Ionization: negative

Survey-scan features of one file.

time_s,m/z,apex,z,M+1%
313,728.117,4.9e4,-,-
313,282.525,4.3e4,-,-
313,188.351,1.8e4,-,-
315,603.005,1.8e5,-,-
315,606.076,9.2e4,1,16
315,535.038,6.6e4,1,14
315,655.020,3.3e4,-,-
315,549.054,2.0e4,-,-
318,738.930,4.6e4,-,-
319,316.845,9.3e4,-,-
319,400.807,5.0e4,-,-
319,180.922,4.5e4,-,-
319,248.909,2.0e4,-,-
321,264.883,6.5e4,-,-
321,348.845,3.7e4,-,-
321,370.827,2.7e4,-,-
321,628.668,2.7e4,-,-
321,302.839,2.6e4,-,-
321,544.707,2.2e4,-,-
321,286.865,1.6e4,-,-
323,554.724,6.5e4,-,-
323,622.712,5.3e4,-,-
323,706.673,4.9e4,-,-
323,470.762,4.7e4,-,-
323,538.750,4.5e4,-,-
323,333.059,4.4e4,-,-
323,386.800,3.8e4,-,-
323,454.788,2.9e4,-,-
323,556.721,2.9e4,-,-
323,624.710,2.2e4,-,-
323,472.760,1.6e4,-,-
324,638.685,6.3e4,-,-
324,722.647,4.8e4,-,-
324,640.683,2.9e4,-,-
324,874.597,2.6e4,-,-
324,708.671,2.4e4,-,-
326,364.870,7.0e4,-,-
326,259.023,6.0e4,-,-
326,594.869,4.3e4,-,-
326,510.908,4.3e4,-,-
326,426.946,3.8e4,-,-
326,342.984,2.7e4,-,-
326,868.737,2.0e4,-,-
327,700.716,1.2e5,1,18
327,616.755,1.2e5,1,17
327,784.678,1.1e5,-,-
327,532.793,1.0e5,-,-
327,448.832,7.9e4,-,-
327,868.641,7.7e4,-,-
327,786.676,6.3e4,-,-
327,280.909,6.1e4,-,-
327,870.639,6.0e4,-,-
327,952.602,5.8e4,-,-
327,954.602,4.6e4,-,-
327,768.704,4.3e4,-,-
327,534.791,3.6e4,-,-
327,1038.563,3.6e4,-,-
327,684.743,3.5e4,-,-
327,1036.563,3.3e4,-,-
327,600.781,3.3e4,-,-
327,852.666,3.2e4,-,-
327,884.711,3.0e4,-,-
327,1054.538,2.9e4,-,-
327,709.703,2.9e4,-,-
327,804.651,2.8e4,-,-
327,720.687,2.8e4,-,-
327,888.612,2.6e4,-,-
327,450.830,2.4e4,-,-
327,516.819,2.2e4,-,-
327,752.684,2.0e4,-,-
327,854.666,1.9e4,-,-
327,936.628,1.6e4,-,-
327,686.740,1.6e4,-,-
327,196.947,1.6e4,-,-
327,624.741,1.6e4,-,-
328,632.729,2.7e5,1,12
328,380.844,2.6e5,1,7
328,296.882,2.4e5,-,-
328,716.690,2.3e5,1,19
328,548.767,2.3e5,1,8
328,464.806,2.1e5,1,6
328,800.653,1.7e5,1,22
328,212.921,1.3e5,-,-
328,884.614,1.2e5,1,17
328,968.576,6.3e4,-,-
328,317.055,5.5e4,-,-
328,298.881,5.3e4,-,-
328,970.574,5.2e4,-,-
328,1052.540,3.7e4,-,-
328,568.940,3.3e4,-,-
328,675.708,2.5e4,-,-
328,722.961,2.0e4,-,-
328,666.722,2.0e4,-,-
328,552.763,1.7e4,-,-
328,468.802,1.7e4,-,-
330,1058.503,4.1e4,-,-
330,876.602,2.8e4,-,-
330,471.076,2.3e4,-,-
330,591.179,2.3e4,-,-
330,1042.529,1.8e4,-,-
331,600.739,1.7e5,-,-
331,516.777,1.6e5,-,-
331,684.700,1.5e5,-,-
331,432.815,1.4e5,-,-
331,722.656,1.3e5,-,-
331,890.581,8.1e4,-,-
331,808.617,8.0e4,-,-
331,724.655,7.6e4,-,-
331,686.699,7.6e4,-,-
331,790.644,7.3e4,-,-
331,892.579,6.7e4,-,-
331,584.765,5.6e4,-,-
331,668.726,5.1e4,-,-
331,976.540,4.8e4,-,-
331,638.696,4.4e4,-,-
331,768.662,4.2e4,-,-
331,958.567,3.8e4,-,-
331,1060.502,3.7e4,-,-
331,810.619,2.7e4,-,-
331,960.565,2.6e4,-,-
331,894.581,2.5e4,-,-
333,348.854,1.3e5,-,-
333,806.618,1.2e5,-,-
333,602.736,8.3e4,-,-
333,264.892,7.9e4,-,-
333,788.643,6.6e4,-,-
333,974.541,4.5e4,-,-
333,639.000,1.6e4,-,-
341,243.039,5.0e4,-,-
343,312.094,1.9e5,-,-
344,325.125,2.4e5,1,10
346,487.178,1.4e5,1,16
346,326.109,1.3e5,-,-
346,195.051,2.4e4,-,-
347,488.162,2.3e5,1,17
347,474.146,1.7e5,-,-
347,198.547,1.6e4,-,-
349,377.085,1.5e6,1,12
349,830.276,1.2e5,1,28
349,188.543,7.2e4,-,-
349,816.263,4.8e4,-,-
349,107.516,4.3e4,-,-
349,390.602,2.9e4,-,-
349,125.696,2.7e4,-,-
349,239.736,2.5e4,-,-
349,189.542,2.2e4,-,-
349,537.167,1.9e4,-,-
350,215.033,1.4e6,1,7
350,719.201,1.2e6,1,28
350,781.202,7.0e5,1,26
350,439.086,4.5e5,1,13
350,557.149,3.5e5,1,22
350,1061.318,2.3e5,1,40
350,1123.319,1.7e5,1,46
350,359.602,5.8e4,-,-
350,197.548,5.6e4,-,-
350,737.212,4.5e4,-,-
350,951.306,2.6e4,-,-
350,750.221,2.4e4,-,-
350,219.543,2.3e4,-,-
350,131.699,1.8e4,-,-
352,395.096,1.1e6,1,13
352,609.189,1.1e5,-,-
352,829.294,5.9e4,1,17
352,768.736,1.7e4,-,-
353,729.230,2.4e5,1,32
353,567.178,1.3e5,1,20
353,683.225,6.6e4,1,33
353,575.159,3.5e4,-,-
353,660.189,2.1e4,-,-
353,227.066,1.6e4,-,-
353,678.705,1.5e4,-,-
354,387.114,4.1e5,1,13
354,341.109,1.8e5,1,13
354,619.149,1.6e5,1,22
354,359.119,8.1e4,-,-
354,1161.271,2.6e4,-,-
354,799.212,2.4e4,-,-
354,793.134,2.2e4,-,-
354,193.558,2.1e4,-,-
356,267.072,5.7e4,-,-
356,759.228,4.1e4,2,67
356,345.104,3.9e4,-,-
356,688.172,3.3e4,-,-
356,521.172,3.1e4,-,-
356,669.698,2.3e4,-,-
356,849.261,2.0e4,-,-
356,588.191,1.5e4,-,-
357,225.061,8.9e5,1,8
357,405.125,2.9e5,1,14
357,179.056,1.4e5,-,-
357,223.046,1.3e5,-,-
357,447.136,7.5e4,-,-
357,588.167,4.2e4,2,41
357,112.531,3.0e4,-,-
357,917.135,2.9e4,-,-
357,678.202,2.9e4,-,-
357,768.234,2.7e4,-,-
357,579.162,2.6e4,-,-
357,637.160,2.5e4,-,-
